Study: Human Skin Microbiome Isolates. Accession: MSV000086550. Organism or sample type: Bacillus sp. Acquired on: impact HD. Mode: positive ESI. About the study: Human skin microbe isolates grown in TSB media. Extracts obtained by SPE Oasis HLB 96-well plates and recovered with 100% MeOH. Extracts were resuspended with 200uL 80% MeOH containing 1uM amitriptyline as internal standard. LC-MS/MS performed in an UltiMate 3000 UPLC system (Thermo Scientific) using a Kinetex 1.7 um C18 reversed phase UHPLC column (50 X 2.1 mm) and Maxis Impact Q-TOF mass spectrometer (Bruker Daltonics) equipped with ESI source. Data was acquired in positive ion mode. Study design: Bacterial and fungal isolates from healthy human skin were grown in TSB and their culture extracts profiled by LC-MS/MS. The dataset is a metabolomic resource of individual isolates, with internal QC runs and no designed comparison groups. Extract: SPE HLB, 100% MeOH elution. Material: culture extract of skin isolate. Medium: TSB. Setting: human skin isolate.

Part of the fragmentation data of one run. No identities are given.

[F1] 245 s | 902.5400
[86.0656, 5]|[120.0550, 5]|[127.0606, 3]|[129.0782, 3]|[133.0346, 5]|[143.0934, 3]|
[171.0547, 13]|[171.0902, 4]|[211.1631, 4]|[228.1168, 8]|[229.1381, 4]|[239.1602, 4]|
[263.1237, 3]|[279.1571, 10]|[284.1742, 12]|[285.1766, 3]|[301.2002, 14]|[313.2130, 8]|
[318.1353, 18]|[319.1402, 3]|[336.1485, 3]|[336.1823, 3]|[341.2097, 23]|[342.2133, 4]|
[352.2491, 3]|[409.2825, 3]|[426.3017, 15]|[449.2346, 100]|[450.2374, 24]|[451.2388, 5]|
[454.2966, 10]|[539.3568, 3]|[562.3244, 4]|[567.3430, 3]|[771.4430, 5]|[902.5409, 24]

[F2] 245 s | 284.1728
[67.0196, 2]|[69.0361, 3]|[69.9950, 3]|[81.0387, 7]|[85.0705, 5]|[88.0088, 14]|
[88.0450, 4]|[93.0396, 4]|[95.0558, 56]|[96.0591, 3]|[97.9939, 10]|[98.9784, 25]|
[102.0620, 6]|[109.0734, 15]|[110.0768, 2]|[116.0073, 7]|[116.0798, 3]|[151.1242, 6]|
[169.1375, 2]|[186.1657, 100]|[187.1684, 11]

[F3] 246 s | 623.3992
[133.0355, 3]|[155.0199, 15]|[284.1732, 4]|[295.1574, 3]|[306.1560, 10]|[313.1694, 7]|
[323.1836, 100]|[324.1869, 19]|[325.1898, 2]|[331.1806, 3]|[393.9624, 3]|[455.9826, 2]|
[475.9900, 2]|[477.9850, 5]|[540.0040, 12]|[558.0151, 4]

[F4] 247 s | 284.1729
[67.0198, 3]|[69.0357, 2]|[69.9947, 4]|[71.0529, 4]|[81.0387, 7]|[83.0547, 2]|
[85.0697, 7]|[87.0241, 3]|[88.0087, 17]|[88.0443, 7]|[93.0397, 4]|[95.0558, 54]|
[96.0598, 5]|[97.9941, 12]|[98.9787, 31]|[102.0627, 6]|[109.0735, 15]|[116.0075, 8]|
[116.0818, 2]|[151.1242, 4]|[169.1370, 3]|[186.1655, 100]|[187.1682, 12]

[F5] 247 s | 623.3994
[133.0360, 3]|[155.0200, 15]|[284.1726, 5]|[295.1577, 4]|[306.1559, 11]|[307.1601, 2]|
[313.1690, 9]|[323.1837, 100]|[324.1867, 20]|[325.1891, 2]|[331.1806, 3]|[393.9623, 4]|
[413.9699, 2]|[415.9659, 2]|[455.9824, 3]|[475.9901, 4]|[477.9852, 6]|[540.0040, 16]|
[558.0155, 5]

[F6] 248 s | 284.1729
[67.0203, 2]|[69.0381, 3]|[69.9957, 7]|[71.0511, 4]|[81.0372, 6]|[82.0441, 2]|
[83.0545, 6]|[85.0703, 9]|[88.0086, 18]|[88.0444, 4]|[89.0124, 2]|[93.0403, 5]|
[95.0556, 63]|[96.0589, 4]|[97.9948, 12]|[98.9784, 29]|[102.0621, 6]|[109.0733, 15]|
[113.0332, 17]|[116.0072, 8]|[116.0811, 3]|[149.1087, 2]|[151.1243, 5]|[169.1378, 3]|
[186.1651, 100]|[187.1683, 11]

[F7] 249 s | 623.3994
[133.0358, 5]|[155.0198, 14]|[269.9228, 4]|[284.1735, 5]|[289.9308, 7]|[290.9146, 4]|
[291.9259, 5]|[295.1585, 5]|[306.1560, 9]|[313.1695, 11]|[323.1837, 88]|[324.1888, 17]|
[329.9478, 4]|[331.1812, 5]|[331.9441, 11]|[351.9512, 9]|[353.9466, 5]|[373.9587, 4]|
[393.9639, 21]|[413.9710, 14]|[415.9660, 14]|[455.9829, 18]|[457.9776, 6]|[475.9894, 21]|
[477.9850, 40]|[540.0043, 100]|[541.0073, 10]|[558.0153, 32]

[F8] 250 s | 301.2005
[67.0201, 5]|[68.9991, 3]|[69.0359, 7]|[69.9944, 5]|[71.0529, 6]|[73.9906, 33]|
[79.0213, 3]|[81.0378, 11]|[83.0541, 5]|[85.0696, 18]|[87.0244, 58]|[88.0085, 32]|
[88.0451, 4]|[93.0395, 3]|[95.0556, 82]|[96.0596, 6]|[97.0739, 2]|[97.9941, 11]|
[98.9788, 17]|[102.0633, 4]|[109.0732, 20]|[110.0755, 2]|[113.0321, 76]|[114.0357, 4]|
[116.0070, 40]|[117.0107, 2]|[121.0735, 3]|[133.0356, 100]|[134.0374, 5]|[135.0909, 4]|
[151.1248, 8]|[169.1368, 6]|[186.1652, 86]|[187.1683, 8]|[256.1736, 3]|[284.1725, 9]

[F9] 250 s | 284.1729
[69.0000, 5]|[79.0220, 3]|[81.0378, 7]|[83.0537, 3]|[93.0397, 4]|[95.0557, 11]|
[97.0701, 3]|[109.0730, 6]|[113.0322, 100]|[114.0360, 5]|[121.0757, 3]|[123.0915, 5]|
[124.9662, 3]|[130.9758, 7]|[135.0928, 5]|[142.9858, 4]|[145.9890, 2]|[148.9888, 5]|
[160.9886, 2]|[163.0131, 2]|[164.0007, 2]|[170.9870, 4]|[175.1283, 3]|[179.0046, 3]|
[183.1549, 24]|[186.1639, 4]|[188.9976, 5]|[191.0042, 2]|[207.0092, 6]|[263.0402, 7]

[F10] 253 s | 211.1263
[69.0356, 6]|[70.0313, 80]|[71.0334, 8]|[86.0664, 23]|[95.0280, 7]|[98.0311, 74]|
[104.9881, 6]|[105.0423, 9]|[109.0465, 6]|[110.0415, 7]|[114.0633, 30]|[115.0258, 5]|
[121.0736, 6]|[124.9674, 13]|[126.0534, 6]|[127.0613, 10]|[138.1029, 85]|[139.1080, 15]|
[142.9768, 15]|[148.9885, 6]|[149.0831, 6]|[150.0996, 6]|[153.0441, 17]|[154.0506, 81]|
[155.0555, 8]|[155.1307, 17]|[160.9914, 13]|[166.1003, 6]|[167.0395, 5]|[167.1348, 6]|
[179.0020, 14]|[183.1273, 36]|[185.0486, 13]|[194.0956, 8]|[197.1080, 6]|[211.1258, 100]

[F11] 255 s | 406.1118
[129.0764, 2]|[130.0392, 2]|[167.0505, 8]|[205.0585, 5]|[206.0648, 6]|[209.0552, 5]|
[211.1267, 2]|[233.0539, 8]|[332.1071, 4]|[333.1173, 7]|[334.1238, 100]|[335.1272, 33]|
[336.1275, 4]|[344.1066, 2]|[345.1165, 10]|[346.1221, 2]|[360.1064, 7]|[361.1106, 16]|
[362.1194, 24]|[363.1225, 10]|[378.1170, 3]|[388.1023, 9]|[389.1057, 4]|[406.1119, 62]

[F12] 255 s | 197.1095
[70.0313, 45]|[72.0467, 10]|[81.0378, 6]|[92.9902, 4]|[98.0303, 56]|[98.9464, 7]|
[100.0445, 6]|[112.0005, 5]|[112.9636, 4]|[116.9601, 8]|[124.0856, 60]|[124.9928, 5]|
[126.0529, 6]|[135.0671, 4]|[137.0488, 7]|[141.1162, 10]|[153.0447, 16]|[154.0505, 100]|
[155.0555, 8]|[169.1117, 30]|[195.0934, 6]|[197.1087, 46]

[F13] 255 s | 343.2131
[70.0331, 5]|[71.0533, 4]|[73.9900, 4]|[81.0373, 8]|[83.0532, 4]|[84.0494, 4]|
[87.0243, 13]|[88.0093, 8]|[93.0412, 8]|[95.0559, 50]|[96.0580, 5]|[97.0709, 5]|
[99.0537, 4]|[106.0220, 6]|[107.0557, 5]|[109.0727, 18]|[116.0093, 6]|[121.0738, 6]|
[125.0782, 4]|[129.0752, 5]|[130.9756, 6]|[133.0362, 34]|[133.0741, 5]|[134.0376, 4]|
[135.0912, 8]|[137.0746, 4]|[148.9890, 4]|[151.1258, 17]|[152.1296, 4]|[169.1369, 5]|
[175.1275, 4]|[186.1271, 8]|[211.1517, 100]|[212.1522, 13]|[223.1876, 4]|[308.2858, 5]

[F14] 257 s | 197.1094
[70.0316, 26]|[72.0474, 10]|[98.0303, 33]|[100.0451, 12]|[111.9984, 3]|[116.9602, 3]|
[124.0857, 23]|[124.9949, 3]|[125.0450, 3]|[126.0539, 5]|[141.1154, 12]|[152.0831, 3]|
[153.0426, 13]|[154.0509, 100]|[155.0538, 6]|[169.1120, 26]|[180.0803, 6]|[197.1087, 32]

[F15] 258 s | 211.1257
[70.0315, 61]|[72.0107, 7]|[79.0216, 5]|[84.0487, 7]|[86.0655, 22]|[86.9781, 4]|
[91.0239, 5]|[98.0307, 56]|[99.0345, 5]|[111.9981, 11]|[114.0639, 32]|[122.9961, 6]|
[125.0460, 5]|[126.0053, 8]|[126.0532, 7]|[127.0614, 4]|[130.9795, 5]|[137.0452, 4]|
[138.1030, 52]|[148.9897, 5]|[153.0431, 12]|[154.0513, 72]|[155.0572, 5]|[155.1340, 20]|
[167.0376, 4]|[179.0862, 6]|[181.1093, 4]|[183.1284, 35]|[194.1012, 10]|[209.1358, 16]|
[211.1232, 100]

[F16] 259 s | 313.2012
[69.9947, 3]|[71.0526, 3]|[73.9911, 9]|[81.0383, 6]|[83.0542, 7]|[85.0698, 5]|
[87.0242, 30]|[88.0085, 16]|[93.0398, 3]|[95.0557, 21]|[97.0720, 4]|[97.9945, 4]|
[98.9780, 8]|[109.0734, 28]|[116.0074, 27]|[123.0902, 8]|[133.0357, 100]|[134.0381, 3]|
[153.0319, 2]|[165.1416, 7]|[181.1392, 4]|[183.1540, 8]|[198.1662, 3]|[200.1823, 83]|
[201.1851, 5]|[209.0995, 9]|[298.1891, 8]

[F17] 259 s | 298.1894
[67.0194, 5]|[71.0525, 3]|[79.0227, 2]|[81.0386, 5]|[83.0543, 6]|[85.0708, 5]|
[87.0239, 4]|[88.0082, 17]|[88.0446, 5]|[93.0384, 4]|[95.0559, 28]|[97.0353, 2]|
[97.0715, 4]|[97.9940, 10]|[98.9785, 21]|[102.0617, 6]|[107.0580, 6]|[109.0736, 31]|
[110.0766, 2]|[116.0072, 9]|[116.0800, 2]|[121.0763, 4]|[123.0917, 7]|[135.0925, 3]|
[149.1087, 3]|[165.1429, 2]|[182.1726, 3]|[183.1548, 8]|[200.1822, 100]|[201.1870, 12]|
[224.1850, 3]

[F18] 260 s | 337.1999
[97.9617, 2]|[109.0736, 2]|[127.9769, 4]|[137.9916, 16]|[142.9877, 2]|[145.9882, 3]|
[155.0199, 100]|[156.0231, 4]|[170.9857, 4]|[188.9985, 4]|[207.0114, 4]|[238.1287, 2]|
[256.1438, 3]|[257.1452, 3]|[264.1494, 3]|[274.1558, 10]|[275.1584, 5]|[282.1596, 3]|
[292.1683, 3]|[300.1690, 6]|[301.1747, 3]|[303.0474, 4]|[304.0542, 2]|[309.1735, 12]|
[310.1764, 10]|[318.1801, 2]|[320.1718, 11]|[321.1728, 3]|[327.1851, 26]|[328.1884, 18]|
[329.1876, 3]|[331.1760, 3]|[335.2072, 6]|[337.1995, 47]

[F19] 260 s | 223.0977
[81.0379, 3]|[81.9285, 3]|[83.9441, 3]|[85.0716, 2]|[95.0558, 4]|[97.9622, 27]|
[109.0730, 5]|[109.9638, 72]|[110.9657, 3]|[112.9621, 3]|[114.9665, 3]|[115.9751, 16]|
[124.9762, 56]|[126.9922, 22]|[127.9761, 60]|[128.9694, 3]|[130.9755, 41]|[131.9695, 4]|
[133.9876, 6]|[142.9885, 42]|[145.0050, 39]|[145.9887, 53]|[148.9898, 25]|[161.0020, 23]|
[163.0170, 14]|[164.0013, 19]|[167.0006, 9]|[170.9862, 64]|[171.9668, 3]|[179.0120, 3]|
[188.9986, 100]|[189.9974, 4]|[202.0193, 7]|[207.0108, 74]|[219.0507, 3]|[220.0323, 4]

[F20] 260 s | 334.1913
[95.0558, 3]|[97.9618, 2]|[109.0720, 5]|[127.9751, 3]|[133.0357, 6]|[137.9918, 7]|
[145.9881, 3]|[152.0107, 4]|[155.0197, 80]|[170.9860, 5]|[188.9986, 10]|[207.0110, 13]|
[225.0215, 2]|[256.1461, 3]|[264.1486, 3]|[268.1454, 2]|[274.1554, 12]|[282.1611, 3]|
[286.0191, 4]|[292.1696, 3]|[298.1535, 3]|[300.1728, 10]|[301.1758, 2]|[303.0489, 20]|
[304.0529, 3]|[309.1744, 49]|[310.1761, 9]|[316.1690, 3]|[318.1846, 4]|[320.1728, 19]|
[327.1854, 100]|[328.1888, 18]|[329.1919, 3]|[331.1805, 2]

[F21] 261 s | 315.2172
[67.0205, 5]|[69.0357, 2]|[69.9950, 6]|[71.0524, 5]|[73.9908, 23]|[76.0064, 3]|
[79.0220, 4]|[81.0379, 10]|[83.0541, 11]|[85.0697, 7]|[87.0243, 50]|[88.0084, 24]|
[88.0441, 4]|[93.0401, 6]|[95.0556, 28]|[96.0592, 2]|[97.0712, 5]|[97.9941, 7]|
[98.9784, 13]|[102.0624, 3]|[107.0578, 4]|[109.0731, 40]|[110.0780, 3]|[116.0073, 34]|
[121.0746, 6]|[123.0904, 7]|[133.0356, 100]|[134.0389, 5]|[135.0917, 9]|[149.1091, 5]|
[165.1422, 6]|[183.1542, 7]|[200.1821, 80]|[201.1855, 9]|[205.1764, 2]|[298.1881, 7]

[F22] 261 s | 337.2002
[95.0558, 3]|[97.9609, 6]|[109.0736, 5]|[109.9629, 5]|[115.9763, 3]|[124.9757, 4]|
[127.9771, 5]|[137.9919, 14]|[155.0199, 100]|[163.0178, 4]|[164.0011, 3]|[170.9857, 3]|
[188.9983, 6]|[207.0130, 7]|[238.1314, 4]|[256.1437, 4]|[264.1503, 5]|[274.1568, 18]|
[275.1582, 6]|[282.1639, 4]|[286.1611, 4]|[292.1657, 5]|[298.1568, 7]|[300.1737, 22]|
[301.1751, 3]|[303.0479, 4]|[309.1727, 25]|[310.1785, 9]|[316.1667, 5]|[318.1812, 4]|
[320.1719, 13]|[321.1729, 3]|[327.1850, 46]|[328.1873, 20]|[335.2083, 11]|[337.1995, 51]

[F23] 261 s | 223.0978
[83.0528, 4]|[83.9453, 5]|[84.9271, 4]|[95.0554, 8]|[97.9630, 24]|[98.9481, 5]|
[109.0730, 6]|[109.9639, 86]|[110.9672, 8]|[112.9634, 6]|[115.9757, 17]|[124.9768, 58]|
[126.9913, 25]|[127.9758, 100]|[130.9771, 48]|[131.9764, 6]|[133.9864, 6]|[135.0914, 4]|
[142.9880, 60]|[143.9880, 4]|[145.0045, 35]|[145.9894, 55]|[148.9885, 37]|[152.0019, 5]|
[153.9573, 7]|[161.0010, 31]|[163.0175, 24]|[164.0004, 33]|[167.0011, 14]|[170.9865, 91]|
[179.0137, 5]|[182.0107, 4]|[188.9983, 94]|[189.9967, 4]|[202.0200, 14]|[207.0106, 82]

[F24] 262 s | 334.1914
[95.0557, 6]|[97.9607, 3]|[109.0725, 5]|[124.9758, 4]|[127.9780, 5]|[133.0366, 4]|
[137.9925, 7]|[142.9882, 3]|[152.0105, 5]|[155.0200, 93]|[161.0008, 3]|[170.9862, 10]|
[188.9982, 12]|[207.0106, 13]|[220.1149, 4]|[238.1311, 2]|[256.1453, 4]|[264.1483, 3]|
[274.1566, 12]|[282.1613, 3]|[286.0222, 4]|[292.1709, 3]|[298.1591, 6]|[300.1726, 14]|
[301.1734, 3]|[303.0483, 20]|[304.0500, 3]|[309.1734, 56]|[310.1786, 14]|[316.1710, 5]|
[318.1840, 3]|[320.1720, 22]|[321.1754, 3]|[327.1851, 100]|[328.1886, 19]|[331.1776, 4]

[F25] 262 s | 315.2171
[67.0202, 5]|[69.0362, 4]|[69.9951, 6]|[71.0522, 6]|[73.9908, 23]|[76.0072, 4]|
[79.0221, 4]|[81.0381, 14]|[83.0541, 10]|[85.0700, 8]|[87.0245, 47]|[88.0086, 25]|
[88.0447, 3]|[93.0402, 6]|[95.0557, 29]|[97.0353, 3]|[97.0714, 5]|[97.9939, 7]|
[98.9784, 13]|[102.0626, 3]|[107.0574, 6]|[109.0732, 38]|[110.0766, 4]|[116.0073, 32]|
[121.0746, 8]|[123.0910, 8]|[133.0356, 100]|[134.0389, 4]|[135.0919, 8]|[149.1101, 5]|
[165.1420, 6]|[183.1546, 9]|[186.0546, 5]|[200.1826, 74]|[201.1861, 8]|[298.1887, 6]

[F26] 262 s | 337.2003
[93.0383, 3]|[95.0560, 4]|[97.9621, 8]|[109.9629, 10]|[115.9761, 5]|[124.9762, 4]|
[127.9763, 6]|[137.9918, 7]|[155.0198, 100]|[156.0246, 4]|[164.0029, 3]|[170.9857, 5]|
[188.9998, 4]|[238.1329, 4]|[256.1419, 9]|[264.1512, 4]|[274.1573, 23]|[275.1540, 6]|
[280.1443, 3]|[282.1540, 5]|[286.1589, 6]|[292.1651, 4]|[298.1581, 5]|[300.1709, 15]|
[301.1767, 5]|[303.0565, 3]|[309.1726, 39]|[310.1820, 12]|[316.1673, 4]|[318.1859, 9]|
[320.1723, 10]|[327.1852, 50]|[328.1882, 23]|[329.1899, 5]|[335.2108, 9]|[337.2001, 43]

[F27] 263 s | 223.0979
[81.0382, 6]|[83.9448, 4]|[95.0557, 7]|[97.9632, 21]|[98.9454, 12]|[100.9622, 5]|
[105.0413, 4]|[109.9637, 100]|[110.9668, 4]|[112.9626, 7]|[115.9733, 21]|[124.9759, 44]|
[126.9914, 21]|[127.9768, 54]|[130.9764, 39]|[133.0398, 5]|[133.9894, 5]|[135.0918, 5]|
[142.9892, 49]|[145.0038, 42]|[145.9883, 55]|[148.9901, 30]|[154.0415, 4]|[161.0012, 24]|
[163.0176, 18]|[164.0011, 31]|[167.0007, 19]|[170.9858, 51]|[171.9934, 4]|[179.0127, 4]|
[188.9982, 90]|[190.0004, 5]|[202.0204, 6]|[206.0170, 4]|[207.0108, 79]|[208.0153, 4]

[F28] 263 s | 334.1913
[95.0556, 7]|[97.9632, 5]|[109.0733, 6]|[109.9914, 4]|[123.0913, 4]|[127.9755, 3]|
[133.0360, 5]|[135.0912, 5]|[137.9911, 9]|[148.9875, 3]|[149.1103, 4]|[155.0201, 73]|
[170.9879, 6]|[188.9956, 7]|[207.0091, 10]|[220.1178, 5]|[256.1451, 5]|[264.1520, 7]|
[274.1558, 17]|[282.1610, 8]|[286.1553, 5]|[292.1686, 6]|[298.1575, 9]|[300.1722, 28]|
[303.0486, 10]|[309.1733, 65]|[310.1775, 10]|[316.1675, 4]|[318.1782, 6]|[319.1863, 3]|
[320.1722, 14]|[326.1913, 6]|[327.1840, 100]|[328.1890, 20]|[329.1878, 4]|[334.1877, 3]

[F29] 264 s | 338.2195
[76.0078, 4]|[93.0380, 5]|[110.0418, 7]|[120.0538, 5]|[137.9930, 6]|[138.9950, 4]|
[149.0709, 4]|[155.0199, 52]|[189.0276, 5]|[292.1789, 4]|[309.1714, 4]|[320.1803, 6]|
[321.1755, 4]|[327.1866, 5]|[336.2026, 5]|[336.2404, 12]|[338.2192, 100]

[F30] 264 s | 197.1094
[70.0314, 37]|[72.0477, 12]|[91.0241, 4]|[98.0302, 55]|[98.9465, 12]|[100.0471, 10]|
[111.9995, 7]|[116.9598, 5]|[121.0515, 4]|[124.0856, 75]|[135.0397, 7]|[137.0468, 7]|
[141.1136, 12]|[150.9440, 6]|[151.0999, 5]|[153.0434, 25]|[154.0505, 100]|[155.0502, 5]|
[169.1114, 35]|[180.0797, 5]|[195.0953, 5]|[197.1086, 37]
